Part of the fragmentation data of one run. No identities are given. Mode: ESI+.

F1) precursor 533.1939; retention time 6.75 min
picco 105.0323 int. 85 | picco 163.0729 int. 100 | picco 164.0760 int. 12 | picco 215.0197 int. 14 | picco 301.1048 int. 35
picco 362.1229 int. 93 | picco 363.1253 int. 13 | picco 381.0971 int. 18 | picco 399.1064 int. 61 | picco 400.1101 int. 15
picco 503.1318 int. 98 | picco 504.1359 int. 32 | picco 521.1420 int. 32 | picco 522.1448 int. 10

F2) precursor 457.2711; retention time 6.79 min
picco 105.0308 int. 13 | picco 118.0841 int. 3 | picco 149.0587 int. 7 | picco 163.0717 int. 11 | picco 178.9999 int. 6
picco 197.0104 int. 5 | picco 215.0163 int. 3 | picco 224.0647 int. 4 | picco 233.0731 int. 5 | picco 267.0481 int. 8
picco 285.0601 int. 13 | picco 367.0589 int. 7 | picco 454.1860 int. 8 | picco 457.2710 int. 100

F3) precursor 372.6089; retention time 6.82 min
picco 95.0478 int. 4 | picco 105.0321 int. 100 | picco 106.0356 int. 11 | picco 163.0725 int. 41

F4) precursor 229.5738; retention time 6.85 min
picco 77.0380 int. 8 | picco 95.0476 int. 14 | picco 105.0327 int. 52 | picco 160.9871 int. 13 | picco 178.9983 int. 35
picco 197.0089 int. 55 | picco 215.0200 int. 100 | picco 216.0230 int. 10

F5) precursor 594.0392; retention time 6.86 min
picco 89.0606 int. 40 | picco 102.0667 int. 25 | picco 121.0644 int. 36 | picco 124.0793 int. 21 | picco 133.0853 int. 100
picco 144.0766 int. 34 | picco 165.0892 int. 25 | picco 166.0902 int. 22 | picco 177.1117 int. 51 | picco 247.2043 int. 48
picco 291.2286 int. 33 | picco 407.2018 int. 22 | picco 451.2269 int. 25 | picco 495.2561 int. 21

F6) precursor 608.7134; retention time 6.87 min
picco 89.0599 int. 40 | picco 102.0668 int. 31 | picco 121.0636 int. 47 | picco 133.0856 int. 100 | picco 144.0756 int. 24
picco 166.0899 int. 30 | picco 177.1112 int. 30 | picco 247.2041 int. 63 | picco 291.2310 int. 20 | picco 407.2015 int. 38
picco 451.2295 int. 27 | picco 495.2549 int. 30 | picco 605.4216 int. 78 | picco 606.4263 int. 52

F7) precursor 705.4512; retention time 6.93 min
picco 365.1420 int. 100 | picco 366.1452 int. 20

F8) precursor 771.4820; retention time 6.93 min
picco 89.0620 int. 5 | picco 133.0877 int. 13 | picco 144.0780 int. 4 | picco 166.0930 int. 4 | picco 177.1147 int. 8
picco 247.2090 int. 7 | picco 291.2367 int. 6 | picco 407.2105 int. 3 | picco 427.1133 int. 3 | picco 451.2379 int. 3
picco 768.4652 int. 11 | picco 768.9725 int. 10 | picco 769.4816 int. 6 | picco 771.4735 int. 100

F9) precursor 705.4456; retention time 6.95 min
picco 133.0885 int. 8 | picco 247.2111 int. 5 | picco 365.1437 int. 100 | picco 366.1473 int. 20 | picco 702.4294 int. 8
picco 702.9324 int. 8 | picco 705.4372 int. 81

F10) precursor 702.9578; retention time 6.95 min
picco 89.0624 int. 9 | picco 121.0678 int. 5 | picco 133.0884 int. 20 | picco 144.0794 int. 6 | picco 163.0780 int. 6
picco 166.0927 int. 4 | picco 177.1152 int. 11 | picco 247.2114 int. 13 | picco 291.2382 int. 10 | picco 365.1437 int. 100
picco 366.1486 int. 9 | picco 407.2126 int. 5 | picco 451.2398 int. 6

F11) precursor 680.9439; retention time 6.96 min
picco 89.0626 int. 18 | picco 121.0674 int. 13 | picco 133.0886 int. 42 | picco 144.0797 int. 14 | picco 165.0941 int. 10
picco 166.0934 int. 12 | picco 177.1154 int. 22 | picco 247.2112 int. 31 | picco 291.2381 int. 24 | picco 337.1108 int. 36
picco 365.1441 int. 100 | picco 366.1473 int. 23 | picco 407.2136 int. 11 | picco 451.2401 int. 11

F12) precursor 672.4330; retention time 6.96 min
picco 89.0618 int. 45 | picco 121.0668 int. 29 | picco 133.0884 int. 100 | picco 144.0799 int. 30 | picco 166.0937 int. 18
picco 177.1155 int. 55 | picco 247.2110 int. 85 | picco 291.2378 int. 60 | picco 407.2119 int. 40 | picco 451.2400 int. 49
picco 495.2674 int. 34 | picco 647.3777 int. 23 | picco 669.3997 int. 46 | picco 669.9003 int. 23

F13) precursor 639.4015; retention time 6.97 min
picco 89.0623 int. 4 | picco 121.0671 int. 3 | picco 133.0876 int. 7 | picco 144.0795 int. 2 | picco 177.1157 int. 4
picco 247.2098 int. 6 | picco 291.2381 int. 3 | picco 407.2129 int. 2 | picco 451.2403 int. 2 | picco 495.2674 int. 2
picco 636.3873 int. 11 | picco 636.8885 int. 8 | picco 637.3912 int. 4 | picco 639.3959 int. 100

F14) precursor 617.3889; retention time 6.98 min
picco 89.0623 int. 3 | picco 121.0667 int. 3 | picco 133.0884 int. 8 | picco 144.0799 int. 3 | picco 177.1156 int. 3
picco 247.2102 int. 5 | picco 291.2385 int. 3 | picco 451.2393 int. 2 | picco 477.9994 int. 3 | picco 540.0172 int. 7
picco 614.3738 int. 12 | picco 614.8754 int. 7 | picco 615.3760 int. 4 | picco 617.3821 int. 100

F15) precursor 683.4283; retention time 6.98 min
picco 89.0618 int. 4 | picco 121.0674 int. 3 | picco 133.0882 int. 7 | picco 144.0795 int. 3 | picco 177.1150 int. 4
picco 247.2104 int. 6 | picco 291.2371 int. 4 | picco 365.1440 int. 3 | picco 366.1457 int. 3 | picco 451.2395 int. 3
picco 680.4136 int. 8 | picco 680.9172 int. 7 | picco 681.4198 int. 4 | picco 683.4224 int. 100

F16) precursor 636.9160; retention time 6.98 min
picco 89.0627 int. 50 | picco 102.0703 int. 22 | picco 121.0674 int. 53 | picco 133.0885 int. 100 | picco 144.0793 int. 41
picco 147.0837 int. 29 | picco 165.0938 int. 23 | picco 166.0933 int. 33 | picco 177.1150 int. 57 | picco 247.2104 int. 94
picco 291.2383 int. 47 | picco 407.2109 int. 33 | picco 451.2423 int. 36 | picco 495.2656 int. 25

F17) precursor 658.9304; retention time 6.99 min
picco 89.0623 int. 46 | picco 102.0708 int. 19 | picco 121.0673 int. 34 | picco 133.0883 int. 100 | picco 144.0793 int. 33
picco 147.0831 int. 19 | picco 166.0936 int. 30 | picco 177.1165 int. 54 | picco 247.2110 int. 80 | picco 291.2368 int. 53
picco 365.1410 int. 25 | picco 407.2140 int. 23 | picco 451.2406 int. 34 | picco 495.2679 int. 23

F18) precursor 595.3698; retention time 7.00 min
picco 89.0621 int. 4 | picco 121.0663 int. 4 | picco 133.0879 int. 7 | picco 144.0797 int. 3 | picco 166.0930 int. 2
picco 177.1142 int. 3 | picco 247.2093 int. 5 | picco 291.2364 int. 3 | picco 407.2110 int. 3 | picco 451.2384 int. 2
picco 592.3576 int. 12 | picco 592.8600 int. 8 | picco 593.3584 int. 5 | picco 595.3665 int. 100

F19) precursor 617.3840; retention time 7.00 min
picco 89.0620 int. 3 | picco 121.0665 int. 3 | picco 133.0880 int. 7 | picco 144.0802 int. 2 | picco 177.1160 int. 4
picco 247.2093 int. 5 | picco 291.2363 int. 3 | picco 477.9977 int. 4 | picco 540.0159 int. 10 | picco 558.0282 int. 4
picco 614.3718 int. 12 | picco 614.8745 int. 8 | picco 615.3761 int. 4 | picco 617.3807 int. 100

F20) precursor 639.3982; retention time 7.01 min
picco 89.0618 int. 4 | picco 121.0667 int. 3 | picco 133.0880 int. 8 | picco 144.0793 int. 3 | picco 147.0830 int. 2
picco 165.0937 int. 2 | picco 177.1152 int. 4 | picco 247.2093 int. 5 | picco 291.2372 int. 3 | picco 451.2374 int. 2
picco 636.3845 int. 11 | picco 636.8870 int. 7 | picco 637.3908 int. 4 | picco 639.3939 int. 100

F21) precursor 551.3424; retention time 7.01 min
picco 89.0623 int. 3 | picco 102.0699 int. 2 | picco 121.0671 int. 5 | picco 133.0882 int. 6 | picco 177.1152 int. 3
picco 247.2098 int. 5 | picco 291.2386 int. 2 | picco 407.2102 int. 3 | picco 451.2373 int. 3 | picco 548.3318 int. 15
picco 548.8336 int. 10 | picco 549.3289 int. 8 | picco 549.6606 int. 4 | picco 551.3394 int. 100

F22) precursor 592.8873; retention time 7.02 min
picco 89.0622 int. 63 | picco 121.0671 int. 49 | picco 124.0834 int. 25 | picco 133.0878 int. 100 | picco 144.0790 int. 44
picco 147.0826 int. 25 | picco 165.0934 int. 27 | picco 166.0931 int. 27 | picco 177.1157 int. 54 | picco 247.2099 int. 70
picco 291.2372 int. 57 | picco 407.2120 int. 35 | picco 451.2395 int. 34 | picco 495.2675 int. 20

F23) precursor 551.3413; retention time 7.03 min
picco 89.0619 int. 3 | picco 121.0666 int. 5 | picco 133.0878 int. 6 | picco 147.0826 int. 2 | picco 177.1139 int. 3
picco 247.2095 int. 5 | picco 291.2353 int. 2 | picco 407.2105 int. 2 | picco 451.2403 int. 2 | picco 548.3311 int. 13
picco 548.8314 int. 9 | picco 549.3316 int. 7 | picco 549.6614 int. 3 | picco 551.3389 int. 100

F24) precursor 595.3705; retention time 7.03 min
picco 89.0623 int. 4 | picco 121.0655 int. 3 | picco 124.0820 int. 2 | picco 133.0878 int. 7 | picco 144.0777 int. 2
picco 166.0920 int. 2 | picco 177.1149 int. 3 | picco 247.2087 int. 4 | picco 291.2351 int. 3 | picco 407.2088 int. 2
picco 592.3558 int. 12 | picco 592.8594 int. 7 | picco 593.3636 int. 4 | picco 595.3665 int. 100

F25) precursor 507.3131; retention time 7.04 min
picco 89.0617 int. 6 | picco 121.0670 int. 8 | picco 133.0874 int. 7 | picco 147.0843 int. 3 | picco 149.0979 int. 2
picco 165.0927 int. 3 | picco 177.1131 int. 4 | picco 247.2100 int. 4 | picco 407.2077 int. 3 | picco 451.2412 int. 4
picco 504.3019 int. 20 | picco 504.8046 int. 14 | picco 505.3019 int. 15 | picco 507.3114 int. 100

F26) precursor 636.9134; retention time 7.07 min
picco 89.0613 int. 47 | picco 121.0665 int. 24 | picco 133.0879 int. 100 | picco 144.0791 int. 30 | picco 147.0831 int. 20
picco 165.0938 int. 19 | picco 166.0918 int. 32 | picco 177.1144 int. 49 | picco 247.2086 int. 62 | picco 291.2357 int. 57
picco 337.1092 int. 94 | picco 338.1117 int. 35 | picco 407.2084 int. 24 | picco 451.2354 int. 22

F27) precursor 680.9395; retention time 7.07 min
picco 89.0606 int. 8 | picco 121.0668 int. 6 | picco 133.0874 int. 22 | picco 144.0795 int. 9 | picco 165.0929 int. 5
picco 177.1148 int. 12 | picco 247.2085 int. 15 | picco 291.2349 int. 14 | picco 337.1092 int. 44 | picco 338.1107 int. 6
picco 365.1414 int. 100 | picco 366.1447 int. 23 | picco 677.4453 int. 5 | picco 678.4572 int. 5

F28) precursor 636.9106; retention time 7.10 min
picco 89.0618 int. 29 | picco 121.0649 int. 24 | picco 133.0869 int. 64 | picco 144.0787 int. 15 | picco 147.0829 int. 18
picco 165.0915 int. 16 | picco 177.1136 int. 28 | picco 247.2076 int. 59 | picco 291.2341 int. 45 | picco 292.2391 int. 16
picco 337.1073 int. 100 | picco 338.1111 int. 40 | picco 633.4251 int. 19 | picco 634.4388 int. 14

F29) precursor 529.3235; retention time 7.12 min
picco 89.0613 int. 7 | picco 121.0654 int. 8 | picco 133.0867 int. 8 | picco 147.0804 int. 4 | picco 165.0925 int. 3
picco 177.1139 int. 3 | picco 233.0800 int. 4 | picco 247.2074 int. 9 | picco 291.2387 int. 4 | picco 526.3127 int. 13
picco 526.6464 int. 8 | picco 526.8134 int. 11 | picco 527.3174 int. 7 | picco 529.3202 int. 100

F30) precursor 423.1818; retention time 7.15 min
picco 105.0342 int. 2 | picco 163.0520 int. 1 | picco 163.0755 int. 1 | picco 301.1437 int. 27 | picco 302.1457 int. 4
picco 303.1499 int. 1 | picco 353.2037 int. 2 | picco 371.2128 int. 3 | picco 372.2144 int. 1 | picco 420.2840 int. 26
picco 421.2868 int. 7 | picco 423.1814 int. 100

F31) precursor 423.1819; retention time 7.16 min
picco 105.0359 int. 2 | picco 163.0536 int. 1 | picco 163.0768 int. 2 | picco 180.9919 int. 2 | picco 259.0887 int. 1
picco 301.1430 int. 29 | picco 302.1465 int. 6 | picco 335.1920 int. 2 | picco 353.2072 int. 3 | picco 354.2090 int. 1
picco 371.2148 int. 6 | picco 420.2837 int. 26 | picco 421.2870 int. 6 | picco 423.1816 int. 100

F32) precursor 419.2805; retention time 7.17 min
picco 105.0345 int. 6 | picco 133.0840 int. 1 | picco 163.0756 int. 7 | picco 169.0132 int. 1 | picco 197.0076 int. 1
picco 293.1395 int. 3 | picco 301.1436 int. 5 | picco 333.1714 int. 1 | picco 353.2017 int. 3 | picco 371.2119 int. 3
picco 416.2519 int. 2 | picco 416.7459 int. 1 | picco 417.2595 int. 2 | picco 419.2798 int. 100

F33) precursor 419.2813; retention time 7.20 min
picco 89.0625 int. 2 | picco 105.0359 int. 4 | picco 141.0172 int. 2 | picco 163.0772 int. 6 | picco 169.0190 int. 2
picco 178.9964 int. 2 | picco 197.0117 int. 2 | picco 293.1383 int. 3 | picco 301.1432 int. 5 | picco 353.2079 int. 2
picco 371.2137 int. 3 | picco 416.2431 int. 2 | picco 416.7515 int. 2 | picco 419.2802 int. 100

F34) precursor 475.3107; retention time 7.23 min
picco 133.0863 int. 5 | picco 472.2997 int. 18 | picco 472.8030 int. 13 | picco 473.3494 int. 100 | picco 475.3098 int. 74

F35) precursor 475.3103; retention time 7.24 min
picco 133.0870 int. 5 | picco 154.0880 int. 4 | picco 472.2976 int. 18 | picco 472.8022 int. 13 | picco 473.3484 int. 100
picco 475.3102 int. 94

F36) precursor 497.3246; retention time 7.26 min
picco 89.0583 int. 2 | picco 133.0873 int. 9 | picco 215.0220 int. 2 | picco 221.1379 int. 2 | picco 241.2186 int. 3
picco 251.0908 int. 2 | picco 261.1110 int. 3 | picco 319.1338 int. 2 | picco 494.3150 int. 17 | picco 494.8130 int. 9
picco 495.2816 int. 2 | picco 495.3152 int. 4 | picco 495.3658 int. 2 | picco 497.3242 int. 100

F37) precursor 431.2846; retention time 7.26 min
picco 133.0816 int. 4 | picco 174.0730 int. 5 | picco 233.0731 int. 8 | picco 251.0864 int. 5 | picco 274.1854 int. 4
picco 428.2735 int. 33 | picco 428.7757 int. 32 | picco 429.3221 int. 100 | picco 431.2838 int. 57

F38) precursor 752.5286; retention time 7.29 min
picco 751.5235 int. 100 | picco 752.5283 int. 38

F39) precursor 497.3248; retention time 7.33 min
picco 89.0610 int. 5 | picco 133.0851 int. 7 | picco 144.0813 int. 3 | picco 166.0881 int. 2 | picco 177.1097 int. 2
picco 443.3390 int. 2 | picco 459.3124 int. 3 | picco 472.2962 int. 2 | picco 481.2683 int. 2 | picco 494.3160 int. 16
picco 494.8185 int. 9 | picco 495.3230 int. 5 | picco 495.8184 int. 2 | picco 497.3241 int. 100

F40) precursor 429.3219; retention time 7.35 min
picco 89.0605 int. 1 | picco 133.0872 int. 1 | picco 163.0287 int. 1 | picco 175.1076 int. 1 | picco 215.0267 int. 1
picco 227.1067 int. 1 | picco 233.0668 int. 1 | picco 251.0851 int. 2 | picco 274.1850 int. 1 | picco 277.1000 int. 1
picco 406.2595 int. 1 | picco 427.3052 int. 1 | picco 429.3221 int. 100

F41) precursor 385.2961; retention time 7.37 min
picco 89.0617 int. 1 | picco 149.0599 int. 1 | picco 163.0278 int. 1 | picco 189.0423 int. 1 | picco 207.0549 int. 3
picco 215.0233 int. 1 | picco 230.1550 int. 1 | picco 233.0705 int. 2 | picco 251.0829 int. 3 | picco 277.0998 int. 4
picco 321.1228 int. 1 | picco 362.2372 int. 3 | picco 385.2958 int. 100

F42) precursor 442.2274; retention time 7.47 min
picco 177.0299 int. 12 | picco 179.0692 int. 63 | picco 180.9908 int. 23 | picco 217.9751 int. 12 | picco 259.0357 int. 56
picco 274.0375 int. 8 | picco 277.0470 int. 10 | picco 287.1039 int. 13 | picco 315.0988 int. 65 | picco 333.1100 int. 46
picco 343.1672 int. 16 | picco 371.1620 int. 17 | picco 389.1735 int. 100 | picco 390.1761 int. 9

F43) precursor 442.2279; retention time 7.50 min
picco 152.9956 int. 7 | picco 159.0187 int. 7 | picco 177.0303 int. 13 | picco 179.0688 int. 63 | picco 180.9914 int. 22
picco 231.0396 int. 8 | picco 259.0353 int. 50 | picco 277.0464 int. 10 | picco 287.1042 int. 17 | picco 315.0993 int. 69
picco 333.1103 int. 46 | picco 343.1674 int. 20 | picco 371.1614 int. 17 | picco 389.1726 int. 100

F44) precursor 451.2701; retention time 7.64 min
picco 131.0351 int. 3 | picco 133.0865 int. 3 | picco 145.1048 int. 4 | picco 187.0870 int. 3 | picco 215.0243 int. 3
picco 395.2095 int. 7 | picco 451.2714 int. 100

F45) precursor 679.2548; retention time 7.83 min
picco 337.1065 int. 47 | picco 338.1090 int. 9 | picco 365.1384 int. 100 | picco 366.1412 int. 24 | picco 677.4864 int. 55

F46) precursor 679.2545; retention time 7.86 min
picco 337.1057 int. 46 | picco 338.1096 int. 7 | picco 365.1374 int. 100 | picco 366.1412 int. 24 | picco 677.4838 int. 48

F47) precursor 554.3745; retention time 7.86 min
picco 133.0850 int. 2 | picco 229.0926 int. 1 | picco 551.3616 int. 4 | picco 551.8652 int. 3 | picco 552.3202 int. 1
picco 552.3783 int. 2 | picco 554.3759 int. 100

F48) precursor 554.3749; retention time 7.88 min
picco 117.0896 int. 2 | picco 233.1775 int. 1 | picco 389.2503 int. 1 | picco 551.2818 int. 1 | picco 551.3617 int. 3
picco 551.8726 int. 2 | picco 552.2996 int. 2 | picco 552.3504 int. 2 | picco 554.3755 int. 100

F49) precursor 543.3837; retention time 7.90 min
picco 117.0909 int. 40 | picco 133.0830 int. 16 | picco 175.1322 int. 14 | picco 233.1810 int. 12 | picco 313.1984 int. 16
picco 331.2097 int. 16 | picco 337.1050 int. 100 | picco 338.1122 int. 11 | picco 371.2350 int. 19 | picco 389.2590 int. 21
picco 447.2917 int. 30 | picco 505.3343 int. 12 | picco 506.3383 int. 13 | picco 541.3691 int. 21

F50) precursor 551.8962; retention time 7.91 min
picco 117.0908 int. 21 | picco 175.1292 int. 13 | picco 337.1129 int. 13 | picco 338.1112 int. 15 | picco 389.2497 int. 12
picco 447.2918 int. 10 | picco 549.3811 int. 100 | picco 550.3777 int. 46

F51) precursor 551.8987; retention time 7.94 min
picco 117.0945 int. 6 | picco 337.1025 int. 8 | picco 549.3784 int. 100 | picco 550.3431 int. 14 | picco 550.3824 int. 52

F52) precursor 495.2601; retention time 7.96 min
picco 261.1099 int. 5 | picco 327.0687 int. 7 | picco 383.1334 int. 36 | picco 384.1389 int. 4 | picco 439.1976 int. 58
picco 440.1977 int. 15 | picco 493.2840 int. 4 | picco 493.3358 int. 20 | picco 495.2585 int. 100

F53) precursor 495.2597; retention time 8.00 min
picco 105.0350 int. 7 | picco 177.1149 int. 7 | picco 383.1367 int. 9 | picco 439.1966 int. 38 | picco 440.2016 int. 5
picco 493.3306 int. 100 | picco 495.2588 int. 63

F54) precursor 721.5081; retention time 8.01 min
picco 720.5214 int. 4 | picco 721.4093 int. 5 | picco 721.5110 int. 100

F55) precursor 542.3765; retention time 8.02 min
picco 97.0681 int. 28 | picco 115.0760 int. 100 | picco 133.0867 int. 29 | picco 157.1225 int. 26 | picco 337.1082 int. 82
picco 387.2372 int. 45 | picco 447.3051 int. 25 | picco 539.3808 int. 24

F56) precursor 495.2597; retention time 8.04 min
picco 151.1152 int. 3 | picco 261.1072 int. 4 | picco 383.1377 int. 9 | picco 384.1294 int. 5 | picco 385.1495 int. 3
picco 439.1969 int. 49 | picco 440.1999 int. 14 | picco 441.1952 int. 6 | picco 493.3307 int. 35 | picco 495.2598 int. 100

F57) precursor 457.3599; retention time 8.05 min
picco 95.0921 int. 7 | picco 135.1182 int. 10 | picco 145.0993 int. 6 | picco 173.1348 int. 8 | picco 187.1468 int. 7
picco 197.0113 int. 7 | picco 215.1430 int. 12 | picco 403.3346 int. 19 | picco 421.3471 int. 63 | picco 422.3511 int. 21
picco 437.3409 int. 16 | picco 439.3590 int. 20 | picco 440.3646 int. 10 | picco 455.3549 int. 100

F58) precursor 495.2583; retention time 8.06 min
picco 133.0833 int. 13 | picco 269.1338 int. 7 | picco 329.0861 int. 10 | picco 365.1961 int. 13 | picco 366.1984 int. 5
picco 383.1292 int. 11 | picco 385.1515 int. 27 | picco 386.1527 int. 6 | picco 439.1977 int. 24 | picco 440.1946 int. 10
picco 441.2092 int. 53 | picco 442.2137 int. 13 | picco 493.3309 int. 29 | picco 495.2612 int. 100

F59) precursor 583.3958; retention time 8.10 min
picco 117.0933 int. 1 | picco 133.0861 int. 2 | picco 163.0756 int. 1 | picco 175.1341 int. 1 | picco 313.2036 int. 1
picco 337.1054 int. 1 | picco 405.2252 int. 1 | picco 483.3553 int. 1 | picco 558.0139 int. 4 | picco 580.3845 int. 3
picco 580.8843 int. 1 | picco 581.2921 int. 1 | picco 581.4050 int. 2 | picco 583.3945 int. 100

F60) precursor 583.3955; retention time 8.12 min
picco 117.0915 int. 2 | picco 133.0865 int. 1 | picco 175.1309 int. 1 | picco 177.1165 int. 1 | picco 389.2542 int. 1
picco 447.2994 int. 1 | picco 483.3566 int. 1 | picco 505.3344 int. 1 | picco 558.0162 int. 2 | picco 563.3818 int. 1
picco 580.3453 int. 1 | picco 580.3913 int. 2 | picco 581.3988 int. 1 | picco 583.3945 int. 100

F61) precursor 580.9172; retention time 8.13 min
picco 117.0901 int. 100 | picco 175.1321 int. 93 | picco 194.1089 int. 58 | picco 267.1563 int. 58 | picco 337.1043 int. 70
picco 389.2578 int. 86 | picco 505.3376 int. 68 | picco 579.3221 int. 57 | picco 579.3657 int. 87

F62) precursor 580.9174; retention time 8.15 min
picco 117.0943 int. 62 | picco 337.1123 int. 53 | picco 338.1123 int. 52 | picco 483.3711 int. 57 | picco 505.3362 int. 100
picco 563.3783 int. 57 | picco 579.3571 int. 76 | picco 579.4118 int. 57

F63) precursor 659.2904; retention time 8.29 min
picco 337.1082 int. 4 | picco 582.2474 int. 3 | picco 601.3150 int. 3 | picco 656.4127 int. 4 | picco 657.4578 int. 12
picco 659.2889 int. 100

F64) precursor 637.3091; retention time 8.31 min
picco 147.1155 int. 9 | picco 325.1995 int. 9 | picco 337.0245 int. 35 | picco 337.1075 int. 10 | picco 393.0889 int. 45
picco 394.0904 int. 8 | picco 469.1195 int. 4 | picco 525.1814 int. 38 | picco 526.1852 int. 13 | picco 581.2470 int. 100
picco 582.2478 int. 30 | picco 583.2532 int. 5 | picco 637.3118 int. 36

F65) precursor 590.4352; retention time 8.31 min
picco 99.0810 int. 20 | picco 115.0377 int. 15 | picco 117.0912 int. 46 | picco 143.0338 int. 37 | picco 175.1365 int. 27
picco 180.9896 int. 44 | picco 189.0368 int. 23 | picco 251.1067 int. 15 | picco 295.1518 int. 33 | picco 323.1508 int. 34
picco 379.2066 int. 100 | picco 397.2204 int. 73 | picco 398.2290 int. 15 | picco 533.2457 int. 56

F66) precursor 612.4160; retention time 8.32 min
picco 155.0733 int. 1 | picco 175.1370 int. 1 | picco 179.0653 int. 1 | picco 269.1366 int. 2 | picco 283.2609 int. 1
picco 315.0973 int. 4 | picco 333.1044 int. 1 | picco 389.1699 int. 1 | picco 411.3593 int. 1 | picco 561.2502 int. 2
picco 609.3369 int. 1 | picco 609.4147 int. 1 | picco 609.9125 int. 2 | picco 612.4158 int. 100

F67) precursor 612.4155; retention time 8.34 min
picco 117.0930 int. 1 | picco 180.9884 int. 2 | picco 209.0600 int. 1 | picco 259.0353 int. 2 | picco 269.1376 int. 2
picco 283.2705 int. 2 | picco 315.0970 int. 3 | picco 543.2328 int. 1 | picco 561.2434 int. 2 | picco 609.3312 int. 3
picco 609.4050 int. 2 | picco 609.9080 int. 1 | picco 610.3430 int. 1 | picco 612.4149 int. 100

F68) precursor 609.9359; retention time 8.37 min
picco 99.0821 int. 54 | picco 117.0913 int. 100 | picco 175.1326 int. 68 | picco 180.9903 int. 76 | picco 313.2003 int. 43
picco 389.2523 int. 46 | picco 417.2326 int. 50 | picco 447.2856 int. 40 | picco 561.3428 int. 43 | picco 563.3776 int. 59

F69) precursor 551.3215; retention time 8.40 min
picco 337.1064 int. 2 | picco 338.1066 int. 2 | picco 421.1813 int. 2 | picco 449.2538 int. 10 | picco 450.2635 int. 1
picco 451.2666 int. 5 | picco 477.2471 int. 12 | picco 478.2457 int. 2 | picco 494.2524 int. 1 | picco 495.2569 int. 3
picco 496.2493 int. 1 | picco 548.3608 int. 1 | picco 549.3112 int. 9 | picco 551.3203 int. 100

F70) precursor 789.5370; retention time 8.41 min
picco 309.2791 int. 2 | picco 310.2885 int. 2 | picco 337.1046 int. 3 | picco 365.1389 int. 2 | picco 475.3165 int. 1
picco 551.3196 int. 7 | picco 552.3273 int. 2 | picco 787.5513 int. 1 | picco 789.5358 int. 100

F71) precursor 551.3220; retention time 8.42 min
picco 337.1092 int. 2 | picco 421.1917 int. 2 | picco 449.2550 int. 10 | picco 450.2605 int. 3 | picco 451.2717 int. 4
picco 477.2469 int. 10 | picco 478.2519 int. 4 | picco 493.2406 int. 1 | picco 495.2544 int. 5 | picco 496.2696 int. 1
picco 548.3666 int. 2 | picco 549.3110 int. 7 | picco 549.3939 int. 2 | picco 551.3203 int. 100

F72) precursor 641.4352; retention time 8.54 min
picco 117.0914 int. 2 | picco 175.1330 int. 2 | picco 233.0781 int. 1 | picco 255.1444 int. 1 | picco 325.2000 int. 7
picco 326.2061 int. 2 | picco 331.2080 int. 1 | picco 337.1065 int. 7 | picco 389.2521 int. 1 | picco 447.3023 int. 2
picco 638.4345 int. 1 | picco 639.4082 int. 2 | picco 641.4365 int. 100

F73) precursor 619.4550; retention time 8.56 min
picco 331.9517 int. 8 | picco 351.9604 int. 7 | picco 393.9704 int. 14 | picco 413.9786 int. 12 | picco 415.9736 int. 9
picco 455.9875 int. 16 | picco 457.9847 int. 6 | picco 475.9951 int. 18 | picco 477.9904 int. 36 | picco 540.0078 int. 100
picco 541.0085 int. 7 | picco 558.0190 int. 33

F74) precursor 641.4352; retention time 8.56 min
picco 117.0901 int. 1 | picco 175.1353 int. 1 | picco 297.2781 int. 1 | picco 325.1996 int. 4 | picco 326.2047 int. 1
picco 331.2087 int. 1 | picco 337.1057 int. 5 | picco 338.1072 int. 1 | picco 389.2495 int. 1 | picco 447.2937 int. 1
picco 638.4189 int. 1 | picco 639.3816 int. 1 | picco 639.4442 int. 1 | picco 641.4358 int. 100

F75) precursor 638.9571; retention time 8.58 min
picco 115.0739 int. 19 | picco 117.0933 int. 41 | picco 157.1233 int. 22 | picco 175.1336 int. 21 | picco 233.1756 int. 40
picco 309.2745 int. 59 | picco 313.1989 int. 26 | picco 325.1993 int. 100 | picco 326.2052 int. 26 | picco 331.2095 int. 26
picco 337.1067 int. 72 | picco 389.2519 int. 33 | picco 447.2920 int. 38 | picco 563.3787 int. 28

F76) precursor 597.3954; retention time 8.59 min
picco 97.0646 int. 2 | picco 115.0782 int. 5 | picco 574.3796 int. 8 | picco 574.8889 int. 6 | picco 575.3952 int. 2
picco 595.3194 int. 3 | picco 595.3793 int. 2 | picco 597.3917 int. 100

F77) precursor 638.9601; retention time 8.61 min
picco 115.0774 int. 15 | picco 117.0903 int. 26 | picco 175.1392 int. 15 | picco 325.2015 int. 100 | picco 331.2140 int. 12
picco 337.1025 int. 76 | picco 338.1102 int. 21 | picco 371.2334 int. 16 | picco 389.2493 int. 22 | picco 447.2979 int. 38
picco 505.3354 int. 35 | picco 563.3875 int. 23

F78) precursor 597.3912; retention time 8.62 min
picco 261.1307 int. 4 | picco 574.3939 int. 6 | picco 574.8931 int. 4 | picco 575.3941 int. 4 | picco 594.3987 int. 3
picco 595.3590 int. 5 | picco 597.3923 int. 100

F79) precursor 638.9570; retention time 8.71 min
picco 325.1985 int. 100 | picco 326.1978 int. 17 | picco 337.1069 int. 76 | picco 338.1041 int. 23 | picco 505.3409 int. 17
picco 590.3876 int. 17 | picco 635.4052 int. 17 | picco 636.4153 int. 17 | picco 637.3965 int. 33

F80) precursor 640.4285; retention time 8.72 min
picco 115.0746 int. 2 | picco 325.1994 int. 12 | picco 337.0587 int. 2 | picco 337.1089 int. 10 | picco 338.1158 int. 2
picco 505.3389 int. 2 | picco 621.4161 int. 3 | picco 637.3708 int. 2 | picco 638.4999 int. 2 | picco 640.4288 int. 100

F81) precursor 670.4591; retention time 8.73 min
picco 117.0917 int. 2 | picco 175.1322 int. 2 | picco 325.2009 int. 5 | picco 337.1059 int. 1 | picco 365.1386 int. 3
picco 366.1440 int. 2 | picco 447.2899 int. 1 | picco 505.3322 int. 1 | picco 667.3942 int. 3 | picco 667.4626 int. 1
picco 667.5143 int. 2 | picco 668.4005 int. 2 | picco 668.4910 int. 1 | picco 670.4568 int. 100

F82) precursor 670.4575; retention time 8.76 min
picco 117.0919 int. 1 | picco 175.1329 int. 2 | picco 291.2157 int. 1 | picco 325.2017 int. 1 | picco 365.1347 int. 1
picco 389.2540 int. 1 | picco 447.2949 int. 1 | picco 621.4131 int. 1 | picco 667.3406 int. 1 | picco 667.3956 int. 1
picco 667.4264 int. 2 | picco 667.5111 int. 1 | picco 668.4147 int. 1 | picco 670.4585 int. 100

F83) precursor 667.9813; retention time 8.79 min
picco 117.0935 int. 67 | picco 175.1332 int. 56 | picco 313.2023 int. 38 | picco 325.1994 int. 53 | picco 331.2061 int. 26
picco 337.1096 int. 25 | picco 365.1369 int. 100 | picco 389.2545 int. 57 | picco 447.2943 int. 58 | picco 505.3419 int. 33
picco 506.3399 int. 47 | picco 563.3809 int. 65 | picco 621.4167 int. 40 | picco 665.4922 int. 25

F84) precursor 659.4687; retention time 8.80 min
picco 115.0756 int. 29 | picco 117.0913 int. 94 | picco 157.1035 int. 29 | picco 175.1326 int. 56 | picco 233.1737 int. 43
picco 313.1997 int. 41 | picco 331.2106 int. 30 | picco 389.2543 int. 100 | picco 447.2943 int. 92 | picco 448.2986 int. 25
picco 505.3354 int. 67 | picco 506.3404 int. 25 | picco 563.3788 int. 53 | picco 621.4210 int. 54

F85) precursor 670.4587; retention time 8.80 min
picco 117.0915 int. 1 | picco 175.1338 int. 1 | picco 186.1222 int. 1 | picco 325.1894 int. 1 | picco 331.2126 int. 1
picco 389.2565 int. 1 | picco 407.2073 int. 2 | picco 447.2938 int. 1 | picco 505.3358 int. 1 | picco 563.3861 int. 1
picco 617.3094 int. 1 | picco 621.4196 int. 1 | picco 667.3965 int. 1 | picco 670.4595 int. 100

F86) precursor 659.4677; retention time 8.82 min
picco 115.0761 int. 41 | picco 117.0910 int. 77 | picco 175.1326 int. 78 | picco 233.1745 int. 29 | picco 255.1531 int. 21
picco 313.2024 int. 31 | picco 331.2127 int. 29 | picco 389.2530 int. 100 | picco 447.2939 int. 85 | picco 448.2973 int. 26
picco 505.3355 int. 69 | picco 563.3792 int. 54 | picco 564.3840 int. 23 | picco 621.4187 int. 39

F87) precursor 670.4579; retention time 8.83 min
picco 117.0912 int. 2 | picco 175.1329 int. 1 | picco 325.2003 int. 1 | picco 331.2137 int. 1 | picco 365.1394 int. 1
picco 389.2517 int. 1 | picco 407.2055 int. 2 | picco 447.2935 int. 1 | picco 505.3368 int. 2 | picco 563.3804 int. 2
picco 617.3047 int. 1 | picco 621.4247 int. 1 | picco 667.4070 int. 1 | picco 670.4585 int. 100

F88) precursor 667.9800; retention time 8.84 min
picco 115.0759 int. 24 | picco 117.0916 int. 74 | picco 186.1255 int. 47 | picco 313.1971 int. 53 | picco 325.2009 int. 34
picco 326.2066 int. 24 | picco 365.1399 int. 62 | picco 371.2408 int. 28 | picco 389.2516 int. 24 | picco 407.2104 int. 24
picco 447.2963 int. 100 | picco 505.3395 int. 39 | picco 563.3817 int. 47 | picco 665.4848 int. 26

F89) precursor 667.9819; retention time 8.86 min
picco 115.0773 int. 50 | picco 117.0911 int. 59 | picco 175.1338 int. 34 | picco 185.1146 int. 44 | picco 215.0159 int. 33
picco 233.1749 int. 32 | picco 325.1993 int. 57 | picco 337.1067 int. 55 | picco 365.1394 int. 100 | picco 447.2959 int. 63
picco 459.3249 int. 51 | picco 505.3348 int. 39 | picco 563.3717 int. 35 | picco 621.4169 int. 37

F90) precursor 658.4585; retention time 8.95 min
picco 115.0742 int. 16 | picco 311.1793 int. 4 | picco 387.2376 int. 6 | picco 445.2817 int. 6 | picco 655.4332 int. 100
picco 655.9351 int. 72 | picco 656.4329 int. 28 | picco 656.9408 int. 11

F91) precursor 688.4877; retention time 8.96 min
picco 117.0912 int. 100 | picco 175.1330 int. 48 | picco 233.1736 int. 27 | picco 313.1980 int. 27 | picco 331.2093 int. 29
picco 371.2415 int. 22 | picco 389.2524 int. 71 | picco 447.2946 int. 74 | picco 448.2992 int. 20 | picco 505.3350 int. 57
picco 563.3796 int. 52 | picco 621.4195 int. 33 | picco 622.4257 int. 18 | picco 679.4621 int. 25

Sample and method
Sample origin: Homo sapiens
MS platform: maXis
Preparation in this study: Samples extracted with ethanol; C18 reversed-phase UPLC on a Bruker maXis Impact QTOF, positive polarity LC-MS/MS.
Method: C18 RP-UPLC maXis Impact positive mode
Material: skin swab
Clinical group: healthy late preterm infant
Accession: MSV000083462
